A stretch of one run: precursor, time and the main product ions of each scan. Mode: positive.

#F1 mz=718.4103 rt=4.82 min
above 30% of base peak at m/z 326.206 / 365.217 / 229.155.
5-30% at m/z 393.211 / 366.220 / 327.210 / 252.134 / 490.262 / 230.154 / 308.192.

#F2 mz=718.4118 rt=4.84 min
above 30% of base peak at m/z 326.206 / 229.153 / 365.218.
5-30% at m/z 327.208 / 366.219 / 252.133 / 393.211 / 213.125 / 328.212 / 394.227.

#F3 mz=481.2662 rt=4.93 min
above 30% of base peak at m/z 481.260 / 188.071.
5-30% at m/z 161.097 / 292.091 / 146.059 / 189.079 / 288.099 / 418.168 / 130.084 / 408.181.

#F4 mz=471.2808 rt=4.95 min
above 30% of base peak at m/z 269.185 / 312.191 / 223.178.
5-30% at m/z 110.095 / 195.113 / 326.207 / 155.116 / 224.183 / 313.194 / 167.117.

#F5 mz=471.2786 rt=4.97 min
above 30% of base peak at m/z 269.183 / 312.190 / 110.095 / 172.095.
5-30% at m/z 223.183 / 264.161 / 412.231 / 155.117 / 167.119 / 315.708.

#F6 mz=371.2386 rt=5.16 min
above 30% of base peak at m/z 371.239.
5-30% at m/z 329.192 / 197.079 / 247.930 / 135.134 / 206.056 / 266.124 / 184.182 / 227.080 / 369.201.

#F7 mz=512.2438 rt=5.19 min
above 30% of base peak at m/z 130.065 / 339.156.
5-30% at m/z 353.171 / 354.176 / 340.158 / 174.093 / 331.132 / 131.068 / 144.079 / 147.120.

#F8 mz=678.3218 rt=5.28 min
above 30% of base peak at m/z 325.128 / 183.148 / 211.143 / 353.122 / 258.050.
5-30% at m/z 326.205 / 240.039 / 326.129 / 212.147 / 229.154.

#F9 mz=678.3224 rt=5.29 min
above 30% of base peak at m/z 325.129 / 183.149 / 353.123 / 211.143 / 258.051.
5-30% at m/z 326.207 / 326.131 / 450.174 / 229.154 / 116.071.

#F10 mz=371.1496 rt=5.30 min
above 30% of base peak at m/z 222.103 / 133.040.
5-30% at m/z 236.081 / 223.108 / 291.934 / 183.057 / 87.050 / 353.140 / 245.938 / 185.950.

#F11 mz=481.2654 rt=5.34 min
above 30% of base peak at m/z 188.070 / 144.080 / 161.095 / 481.261 / 146.059.
5-30% at m/z 339.161 / 145.083 / 189.074 / 205.095 / 235.165.

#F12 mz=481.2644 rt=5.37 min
above 30% of base peak at m/z 481.257.
5-30% at m/z 188.073 / 194.189 / 144.081 / 264.101 / 189.072 / 166.084 / 380.054 / 244.209 / 205.094.

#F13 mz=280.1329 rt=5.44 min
above 30% of base peak at m/z 130.065.
5-30% at m/z 260.101 / 91.056 / 215.098 / 109.066 / 116.983 / 205.070 / 150.025 / 125.056 / 145.102.

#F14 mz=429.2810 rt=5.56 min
above 30% of base peak at m/z 429.282.
5-30% at m/z 387.236 / 223.177 / 245.019.
below 5% at m/z 188.969 / 220.072 / 120.079 / 205.082 / 184.131 / 146.028.

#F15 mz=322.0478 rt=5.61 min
above 30% of base peak at m/z 308.031 / 278.022 / 260.010 / 290.022 / 322.047 / 245.994.
5-30% at m/z 248.011 / 186.007 / 227.986 / 230.000.

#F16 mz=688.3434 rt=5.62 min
above 30% of base peak at m/z 183.147 / 335.149 / 268.070 / 363.145 / 336.151 / 211.144 / 326.203 / 364.145.
5-30% at m/z 172.096 / 365.163.

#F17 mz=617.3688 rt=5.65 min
above 30% of base peak at m/z 540.003 / 266.189 / 477.986 / 130.065 / 252.176 / 408.300 / 300.170 / 558.017 / 144.080 / 278.192.

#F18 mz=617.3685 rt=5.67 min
above 30% of base peak at m/z 540.005 / 141.100 / 252.176 / 266.190 / 130.064 / 278.190 / 477.988 / 408.300 / 291.937 / 159.090.

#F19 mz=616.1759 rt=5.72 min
above 30% of base peak at m/z 616.175 / 557.162.
5-30% at m/z 558.164 / 614.183 / 613.346.
below 5% at m/z 559.185 / 555.169 / 498.149 / 556.180 / 282.091.

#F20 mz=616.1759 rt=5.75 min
above 30% of base peak at m/z 616.176 / 557.163.
5-30% at m/z 558.164 / 614.181 / 498.145.
below 5% at m/z 559.166 / 613.338 / 614.342 / 555.174 / 558.231.

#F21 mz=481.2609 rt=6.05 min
above 30% of base peak at m/z 481.260.
5-30% at m/z 172.096 / 130.088 / 315.129 / 293.049 / 281.080 / 107.937 / 211.098 / 254.097 / 140.080.

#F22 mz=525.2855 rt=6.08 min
above 30% of base peak at m/z 525.287.
5-30% at m/z 266.129 / 172.097 / 312.116 / 481.334 / 254.112 / 166.010 / 242.004 / 464.674 / 313.181.

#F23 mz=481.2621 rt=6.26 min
above 30% of base peak at m/z 481.260.
5-30% at m/z 312.288 / 172.100 / 399.288 / 186.110 / 271.076 / 255.090 / 183.045 / 173.099 / 222.944.

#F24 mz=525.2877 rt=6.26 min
above 30% of base peak at m/z 525.287.
5-30% at m/z 172.096 / 383.278 / 148.993 / 425.097 / 116.071 / 188.090 / 196.932 / 351.177 / 262.106.

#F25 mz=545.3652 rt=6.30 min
above 30% of base peak at m/z 545.365.
below 5% at m/z 503.322 / 352.911 / 186.116 / 310.160 / 467.193 / 172.097 / 421.053 / 485.155 / 354.178.

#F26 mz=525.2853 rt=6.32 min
above 30% of base peak at m/z 525.289.
5-30% at m/z 335.148 / 249.109 / 149.061 / 302.191 / 159.044 / 76.008 / 110.063 / 413.270 / 319.144.

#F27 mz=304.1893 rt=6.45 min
above 30% of base peak at m/z 304.190.
5-30% at m/z 274.143 / 195.109 / 262.140 / 183.076 / 223.026 / 159.114 / 186.093 / 189.965 / 231.124.

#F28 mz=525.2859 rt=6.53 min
above 30% of base peak at m/z 525.287.
5-30% at m/z 523.306 / 186.112 / 302.979 / 158.084 / 359.062 / 105.068 / 436.204 / 243.103 / 254.101.

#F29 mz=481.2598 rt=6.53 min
above 30% of base peak at m/z 481.262.
5-30% at m/z 172.097 / 311.258 / 129.056 / 231.024 / 135.122 / 84.077 / 237.218 / 254.099 / 312.262.

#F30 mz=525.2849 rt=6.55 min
above 30% of base peak at m/z 525.288.
5-30% at m/z 172.096 / 353.121 / 146.037 / 293.066 / 329.175 / 245.097 / 435.197 / 195.098 / 187.004.

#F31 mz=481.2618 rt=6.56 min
above 30% of base peak at m/z 481.260.
5-30% at m/z 135.120 / 172.095 / 311.261 / 307.073 / 479.263 / 172.125 / 443.911 / 116.054 / 124.139.

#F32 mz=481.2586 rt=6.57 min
above 30% of base peak at m/z 481.260.
5-30% at m/z 172.101 / 479.207 / 138.138 / 230.073 / 479.247 / 246.030 / 107.086 / 311.259 / 159.059.

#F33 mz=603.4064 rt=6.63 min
above 30% of base peak at m/z 603.408.
5-30% at m/z 143.143 / 175.993 / 563.970 / 370.210 / 271.090 / 329.114.
below 5% at m/z 479.083 / 417.094 / 338.846.

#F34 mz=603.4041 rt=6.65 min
above 30% of base peak at m/z 603.409.
5-30% at m/z 562.375 / 501.276 / 227.059 / 441.891 / 254.106 / 363.403 / 97.064 / 203.014 / 167.039.

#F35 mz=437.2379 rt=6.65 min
above 30% of base peak at m/z 437.233.
5-30% at m/z 361.201 / 304.131 / 434.232 / 305.133 / 172.097 / 435.237 / 121.102 / 87.045 / 362.204.

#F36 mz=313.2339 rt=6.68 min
above 30% of base peak at m/z 313.234.
5-30% at m/z 149.059 / 217.200 / 86.096 / 213.014 / 295.194 / 261.189 / 237.232 / 188.074 / 189.043.

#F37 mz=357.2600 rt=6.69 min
above 30% of base peak at m/z 357.259.
5-30% at m/z 355.277 / 109.099 / 309.201 / 91.053 / 284.115 / 194.108 / 228.138 / 291.187 / 177.015.

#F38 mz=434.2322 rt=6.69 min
above 30% of base peak at m/z 361.201 / 434.233 / 346.183 / 304.134.
5-30% at m/z 277.111 / 305.135 / 362.206 / 199.047 / 129.103 / 365.209.

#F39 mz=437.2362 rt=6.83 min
above 30% of base peak at m/z 437.236.
5-30% at m/z 212.086 / 84.966 / 240.140 / 87.062 / 116.069 / 260.929 / 353.182 / 172.099 / 253.882.

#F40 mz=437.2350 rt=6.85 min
above 30% of base peak at m/z 437.234.
5-30% at m/z 172.093 / 301.991 / 133.019 / 213.109 / 174.998 / 168.974 / 244.046 / 263.108 / 236.999.

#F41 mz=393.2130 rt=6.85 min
above 30% of base peak at m/z 393.209 / 149.022.
5-30% at m/z 288.984 / 164.928 / 345.192 / 309.171 / 331.196 / 93.033 / 284.869 / 391.206.

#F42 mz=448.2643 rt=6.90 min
above 30% of base peak at m/z 448.265 / 388.246.
5-30% at m/z 336.143 / 389.249 / 276.119 / 295.231 / 132.989 / 192.177 / 446.310 / 209.129.

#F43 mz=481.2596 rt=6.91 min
above 30% of base peak at m/z 481.261.
5-30% at m/z 172.098 / 198.066 / 144.074 / 136.935 / 333.040 / 196.048 / 415.208 / 259.077 / 225.146.

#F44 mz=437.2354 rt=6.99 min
above 30% of base peak at m/z 437.235.
5-30% at m/z 288.150 / 91.055 / 372.025 / 348.200 / 99.044 / 255.023 / 261.215 / 103.060 / 155.036.

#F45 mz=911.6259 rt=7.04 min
above 30% of base peak at m/z 911.626.
5-30% at m/z 487.149 / 715.716 / 514.202 / 265.920 / 293.173.
below 5% at m/z 799.168 / 187.042 / 859.290 / 674.797.

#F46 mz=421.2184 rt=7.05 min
above 30% of base peak at m/z 421.220.
5-30% at m/z 161.094 / 349.209 / 339.214 / 295.202 / 149.022 / 313.211 / 110.105 / 120.045 / 331.222.

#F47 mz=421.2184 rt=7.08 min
above 30% of base peak at m/z 421.219.
5-30% at m/z 331.204 / 149.022 / 141.949 / 263.192 / 125.984 / 191.005 / 211.138 / 267.115 / 357.205.

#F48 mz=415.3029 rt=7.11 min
above 30% of base peak at m/z 415.303.
5-30% at m/z 295.193 / 413.320 / 245.022 / 313.202 / 359.089 / 106.975 / 328.033 / 298.063 / 133.104.

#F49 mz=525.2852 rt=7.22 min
above 30% of base peak at m/z 525.287.
5-30% at m/z 301.141 / 302.144 / 149.024 / 311.161 / 250.106 / 175.119 / 249.110 / 225.077 / 439.237.

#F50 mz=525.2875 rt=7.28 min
above 30% of base peak at m/z 525.286.
5-30% at m/z 126.069 / 172.098 / 352.848 / 301.146 / 335.054 / 298.200 / 125.107 / 247.164 / 164.928.

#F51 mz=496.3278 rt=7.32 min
above 30% of base peak at m/z 496.328.
5-30% at m/z 327.283 / 323.166 / 276.163 / 447.294 / 154.050 / 232.137 / 149.128 / 249.081 / 389.279.

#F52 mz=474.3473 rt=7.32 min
above 30% of base peak at m/z 474.346 / 172.095.
5-30% at m/z 304.151 / 416.272 / 156.072 / 99.082 / 115.077 / 417.289 / 278.169 / 164.921.

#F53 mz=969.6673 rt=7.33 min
above 30% of base peak at m/z 969.666.
5-30% at m/z 805.700 / 158.968 / 679.649.
below 5% at m/z 117.091 / 592.450 / 610.998 / 202.087 / 159.134 / 771.081.

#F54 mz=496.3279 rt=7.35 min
above 30% of base peak at m/z 496.328.
5-30% at m/z 327.293 / 172.095 / 328.289 / 494.294 / 321.111 / 437.273 / 322.162 / 216.080 / 493.310.

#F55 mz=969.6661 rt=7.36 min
above 30% of base peak at m/z 969.665.
5-30% at m/z 759.286 / 621.380 / 642.386 / 315.190 / 426.032 / 945.289 / 144.060 / 381.202 / 530.686.

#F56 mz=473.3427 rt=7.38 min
above 30% of base peak at m/z 473.342.
5-30% at m/z 173.131 / 395.100 / 409.107 / 416.276 / 393.113 / 247.202 / 143.086 / 194.081 / 345.231.

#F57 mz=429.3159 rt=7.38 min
above 30% of base peak at m/z 429.318.
5-30% at m/z 172.099 / 311.298 / 111.014 / 331.180 / 354.134 / 394.209 / 240.843 / 321.129 / 327.171.

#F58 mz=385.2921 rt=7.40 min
above 30% of base peak at m/z 385.291.
5-30% at m/z 383.317 / 383.443 / 352.273 / 123.090 / 296.292 / 321.202 / 135.120 / 243.069 / 251.090.

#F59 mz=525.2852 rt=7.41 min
above 30% of base peak at m/z 525.285.
5-30% at m/z 301.141 / 329.071 / 403.174 / 327.234 / 304.105 / 283.080 / 377.273 / 321.203 / 441.056.

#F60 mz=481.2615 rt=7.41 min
above 30% of base peak at m/z 481.259.
5-30% at m/z 345.234 / 414.182 / 172.103 / 436.189 / 352.072 / 393.178 / 330.085 / 345.294 / 176.957.

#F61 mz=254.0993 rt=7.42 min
above 30% of base peak at m/z 213.037 / 184.034 / 87.042 / 172.098.
5-30% at m/z 131.084 / 185.046 / 143.085 / 163.146 / 239.094 / 86.065.

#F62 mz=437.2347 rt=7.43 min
above 30% of base peak at m/z 437.235.
5-30% at m/z 373.194 / 185.012 / 355.200 / 215.011 / 337.185 / 101.062 / 203.019 / 296.917 / 195.070.

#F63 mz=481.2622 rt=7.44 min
above 30% of base peak at m/z 481.262.
5-30% at m/z 172.095 / 242.066 / 226.072 / 241.062 / 158.023 / 259.953 / 167.071 / 116.076 / 156.988.

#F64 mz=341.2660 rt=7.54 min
above 30% of base peak at m/z 341.266.
5-30% at m/z 109.101 / 297.226 / 105.031 / 107.082 / 209.875 / 196.037 / 229.082 / 216.021 / 133.988.

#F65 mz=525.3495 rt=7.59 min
above 30% of base peak at m/z 525.350.
5-30% at m/z 447.290 / 254.100 / 389.250 / 175.129.
below 5% at m/z 504.968 / 91.053 / 331.197 / 257.174 / 372.865.

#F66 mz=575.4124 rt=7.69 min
above 30% of base peak at m/z 575.412.
below 5% at m/z 573.408 / 313.199 / 298.141 / 316.207 / 200.139 / 351.129 / 158.078 / 310.020 / 386.991.

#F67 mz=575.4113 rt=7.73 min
above 30% of base peak at m/z 575.409.
5-30% at m/z 516.334 / 464.276 / 291.232 / 95.082 / 232.880 / 245.125 / 172.093 / 181.021 / 237.109.

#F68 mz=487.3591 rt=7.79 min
above 30% of base peak at m/z 487.362.
5-30% at m/z 184.891 / 80.947 / 254.100 / 230.082 / 185.133 / 414.124 / 237.884 / 312.292 / 87.043.

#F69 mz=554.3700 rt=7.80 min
above 30% of base peak at m/z 554.370.
5-30% at m/z 389.248 / 172.096.
below 5% at m/z 331.203 / 244.135 / 327.232 / 348.749 / 184.886 / 262.144 / 447.294.

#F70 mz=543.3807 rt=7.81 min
above 30% of base peak at m/z 447.292 / 389.252 / 117.093 / 505.334 / 313.198.
5-30% at m/z 506.335 / 331.206 / 429.281 / 445.276 / 371.241.

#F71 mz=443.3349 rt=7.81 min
above 30% of base peak at m/z 443.333.
5-30% at m/z 164.923 / 233.906 / 212.093 / 128.063 / 266.972 / 287.849 / 184.898 / 359.220 / 280.817.

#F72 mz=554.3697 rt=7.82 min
above 30% of base peak at m/z 554.369.
below 5% at m/z 172.098 / 551.847 / 208.139 / 327.227 / 447.291 / 175.134 / 329.244 / 313.192 / 505.332.

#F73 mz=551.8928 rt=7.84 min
above 30% of base peak at m/z 389.252 / 447.290 / 440.225 / 175.132 / 505.332 / 117.087 / 274.932 / 233.176 / 546.717 / 120.988.

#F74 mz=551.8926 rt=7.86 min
above 30% of base peak at m/z 447.295 / 331.210 / 117.090 / 389.242 / 503.311.
5-30% at m/z 184.884 / 481.258 / 155.115 / 164.921 / 190.162.

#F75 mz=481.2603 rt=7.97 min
above 30% of base peak at m/z 481.262.
5-30% at m/z 344.275 / 125.005 / 121.089 / 202.870 / 167.021 / 193.162 / 133.974 / 167.057 / 293.935.

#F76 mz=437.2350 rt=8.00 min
above 30% of base peak at m/z 437.233.
5-30% at m/z 184.890 / 295.757 / 418.992 / 140.068 / 293.199 / 191.984 / 130.082 / 173.015 / 319.129.

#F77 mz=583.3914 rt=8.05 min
above 30% of base peak at m/z 583.390.
below 5% at m/z 331.210 / 580.392 / 505.338 / 365.125 / 301.143 / 389.248 / 445.271 / 387.226 / 132.060.

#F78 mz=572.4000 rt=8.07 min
above 30% of base peak at m/z 447.291 / 389.249 / 569.316 / 313.197 / 505.331 / 570.318 / 117.091 / 563.377 / 331.207.
5-30% at m/z 448.296.

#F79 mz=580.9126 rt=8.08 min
above 30% of base peak at m/z 389.251 / 579.342 / 447.289 / 233.180 / 175.139 / 301.144 / 563.372 / 313.201 / 505.326 / 156.970.

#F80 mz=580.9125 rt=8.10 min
above 30% of base peak at m/z 447.293 / 505.337 / 579.351 / 389.246 / 117.089 / 343.247 / 186.123 / 372.245 / 562.375 / 272.886.

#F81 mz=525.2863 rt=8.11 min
above 30% of base peak at m/z 525.286.
5-30% at m/z 301.135 / 254.100 / 346.780 / 461.804 / 194.074 / 338.191 / 389.812 / 438.783 / 237.026.

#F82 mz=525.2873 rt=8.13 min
above 30% of base peak at m/z 525.285.
5-30% at m/z 235.127 / 184.887 / 268.110 / 270.243 / 184.990 / 274.794 / 142.936 / 273.231 / 172.095.

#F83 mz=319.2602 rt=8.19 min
above 30% of base peak at m/z 308.033 / 278.022 / 260.012 / 290.021 / 245.996.
5-30% at m/z 215.033 / 248.009 / 230.002 / 227.985 / 186.008.

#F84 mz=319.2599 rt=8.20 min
above 30% of base peak at m/z 308.033 / 278.021 / 260.011 / 290.022.
5-30% at m/z 245.997 / 248.013 / 215.035 / 230.002 / 227.986 / 186.009.

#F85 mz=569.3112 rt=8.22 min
above 30% of base peak at m/z 569.313.
5-30% at m/z 324.013 / 135.113 / 325.199 / 280.012 / 120.132 / 397.078 / 244.158 / 312.847 / 172.094.

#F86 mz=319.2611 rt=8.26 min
above 30% of base peak at m/z 260.011 / 308.033 / 278.021 / 290.021 / 245.996 / 248.011.
5-30% at m/z 227.984 / 230.000 / 215.035 / 186.007.

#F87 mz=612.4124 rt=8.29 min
above 30% of base peak at m/z 612.410.
below 5% at m/z 117.093 / 182.895 / 310.948 / 371.236 / 375.134 / 237.005 / 326.214 / 563.386 / 164.925.

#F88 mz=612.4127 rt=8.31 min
above 30% of base peak at m/z 612.413.
below 5% at m/z 389.251 / 447.297 / 548.555 / 314.209 / 438.126 / 117.088 / 172.103 / 273.110 / 297.150.

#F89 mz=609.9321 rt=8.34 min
above 30% of base peak at m/z 389.252 / 331.207 / 447.289 / 164.918 / 175.132 / 371.246 / 117.089 / 545.385 / 157.120 / 563.373.

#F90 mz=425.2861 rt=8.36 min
above 30% of base peak at m/z 425.287.
5-30% at m/z 184.893 / 152.994 / 121.097 / 164.918 / 135.049 / 181.021 / 243.119 / 155.115 / 247.105.

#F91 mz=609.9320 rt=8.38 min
above 30% of base peak at m/z 447.295 / 117.094 / 513.369 / 389.252 / 563.362 / 505.327 / 164.913 / 500.707 / 565.391 / 249.118.

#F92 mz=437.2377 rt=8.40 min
above 30% of base peak at m/z 437.234.
5-30% at m/z 205.133 / 435.232 / 160.965 / 101.062 / 111.060 / 243.907 / 285.718 / 184.884 / 151.992.

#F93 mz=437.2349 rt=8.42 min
above 30% of base peak at m/z 437.236.
5-30% at m/z 184.889 / 240.090 / 168.819 / 116.078 / 187.018 / 226.951 / 107.967 / 213.112 / 376.328.

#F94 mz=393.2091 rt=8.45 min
above 30% of base peak at m/z 393.208 / 149.023.
5-30% at m/z 273.859 / 174.993 / 240.874 / 170.994 / 369.790 / 231.868 / 63.923 / 209.797.

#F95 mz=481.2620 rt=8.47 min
above 30% of base peak at m/z 481.263.
5-30% at m/z 105.086 / 161.973 / 420.426 / 345.088 / 233.900 / 181.018 / 200.012 / 223.001 / 226.162.

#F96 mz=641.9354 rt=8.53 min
above 30% of base peak at m/z 641.937.
5-30% at m/z 563.379 / 448.289 / 184.893 / 621.414 / 447.290 / 96.081.
below 5% at m/z 389.247 / 224.875 / 256.174.

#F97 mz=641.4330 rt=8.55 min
above 30% of base peak at m/z 641.434.
5-30% at m/z 389.246.
below 5% at m/z 184.889 / 343.222 / 505.328 / 447.285 / 621.424 / 207.019 / 546.393 / 175.133.

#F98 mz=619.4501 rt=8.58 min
above 30% of base peak at m/z 540.006 / 477.990 / 393.971.
5-30% at m/z 558.016 / 455.987 / 331.952 / 475.993 / 413.977 / 415.971 / 541.008.

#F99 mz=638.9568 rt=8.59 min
above 30% of base peak at m/z 447.294 / 389.250 / 117.091 / 175.129 / 313.194 / 505.339 / 569.302 / 389.314 / 184.887 / 390.254.

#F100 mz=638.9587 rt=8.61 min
above 30% of base peak at m/z 447.298 / 505.335 / 389.246 / 115.073 / 621.428 / 87.047 / 101.096 / 117.093 / 186.122 / 619.430.

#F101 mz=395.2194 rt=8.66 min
above 30% of base peak at m/z 393.212 / 170.995 / 189.006 / 174.992 / 177.004 / 173.014 / 145.013 / 160.993.
5-30% at m/z 187.005 / 185.010.

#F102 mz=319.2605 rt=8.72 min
above 30% of base peak at m/z 308.032 / 278.022 / 260.012 / 290.022 / 245.997.
5-30% at m/z 227.985 / 230.003 / 248.012 / 186.006 / 215.034.

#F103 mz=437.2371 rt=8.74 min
above 30% of base peak at m/z 437.235.
5-30% at m/z 184.891 / 174.987 / 172.100 / 189.005 / 389.296 / 269.127 / 391.285 / 231.121 / 208.975.

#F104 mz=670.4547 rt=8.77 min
above 30% of base peak at m/z 670.455.
5-30% at m/z 623.028.
below 5% at m/z 505.339 / 667.402 / 371.242 / 447.290 / 184.887 / 563.385 / 284.821 / 668.627.

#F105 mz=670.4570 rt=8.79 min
above 30% of base peak at m/z 670.455.
below 5% at m/z 390.245 / 242.848 / 505.341 / 175.131 / 164.918 / 603.497 / 382.112 / 139.073 / 331.200.

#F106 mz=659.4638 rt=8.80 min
above 30% of base peak at m/z 505.336 / 447.292 / 621.421 / 389.250 / 331.210 / 563.380 / 117.090 / 313.200.
5-30% at m/z 564.375 / 371.241.

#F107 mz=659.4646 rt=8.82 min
above 30% of base peak at m/z 389.253 / 447.291 / 505.331 / 117.091 / 331.210 / 563.376 / 233.176.
5-30% at m/z 175.133 / 487.321 / 371.248.

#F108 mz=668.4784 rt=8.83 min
above 30% of base peak at m/z 313.202 / 117.092 / 447.299 / 331.207 / 505.333 / 233.172 / 622.030 / 389.253 / 371.245 / 621.424.

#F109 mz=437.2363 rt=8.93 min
above 30% of base peak at m/z 437.238.
5-30% at m/z 184.888 / 394.289 / 163.004 / 238.139 / 212.087 / 284.082 / 158.076 / 266.002 / 391.250.

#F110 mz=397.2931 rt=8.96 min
above 30% of base peak at m/z 397.292.
5-30% at m/z 174.988 / 115.963 / 130.998 / 184.984 / 94.077 / 156.979 / 394.204 / 185.014 / 176.998.

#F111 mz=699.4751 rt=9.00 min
above 30% of base peak at m/z 699.475.
5-30% at m/z 174.060 / 173.096 / 544.237 / 447.292 / 448.302.
below 5% at m/z 125.136 / 129.103 / 219.120 / 226.119.

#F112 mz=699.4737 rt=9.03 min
above 30% of base peak at m/z 699.476.
5-30% at m/z 447.290.
below 5% at m/z 505.333 / 389.247 / 561.366 / 567.624 / 174.058 / 255.156 / 563.367 / 99.085.

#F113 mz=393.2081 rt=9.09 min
above 30% of base peak at m/z 393.208.
5-30% at m/z 149.023 / 391.192 / 184.888 / 213.051 / 207.182 / 162.092 / 391.313 / 321.296 / 174.986.

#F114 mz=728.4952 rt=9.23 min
above 30% of base peak at m/z 728.499.
5-30% at m/z 252.876 / 117.092 / 90.977 / 389.244 / 89.056.
below 5% at m/z 186.124 / 493.098 / 525.095 / 331.201.

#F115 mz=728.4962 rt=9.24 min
above 30% of base peak at m/z 728.497.
5-30% at m/z 233.174 / 505.332 / 447.290.
below 5% at m/z 117.096 / 182.895 / 254.122 / 506.339 / 186.124 / 355.091.

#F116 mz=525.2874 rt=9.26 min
above 30% of base peak at m/z 525.286.
5-30% at m/z 184.889 / 387.251 / 95.088 / 109.106 / 522.587 / 182.890 / 267.222 / 205.050 / 214.033.

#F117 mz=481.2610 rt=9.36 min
above 30% of base peak at m/z 481.260.
5-30% at m/z 479.246 / 101.064 / 228.226 / 478.548 / 109.105 / 190.014 / 305.977 / 87.047 / 153.158.

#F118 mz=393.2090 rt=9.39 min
above 30% of base peak at m/z 393.210.
5-30% at m/z 149.022 / 323.148 / 93.071 / 391.302 / 172.099 / 302.157 / 145.102 / 177.050 / 174.990.

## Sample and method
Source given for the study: environmental samples
Mass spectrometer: maXis
Study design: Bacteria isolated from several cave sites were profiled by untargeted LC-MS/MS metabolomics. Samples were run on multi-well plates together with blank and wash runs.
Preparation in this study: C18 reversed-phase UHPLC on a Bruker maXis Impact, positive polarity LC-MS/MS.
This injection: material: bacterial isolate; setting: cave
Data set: Cave Bacteria Metabolic Profiling
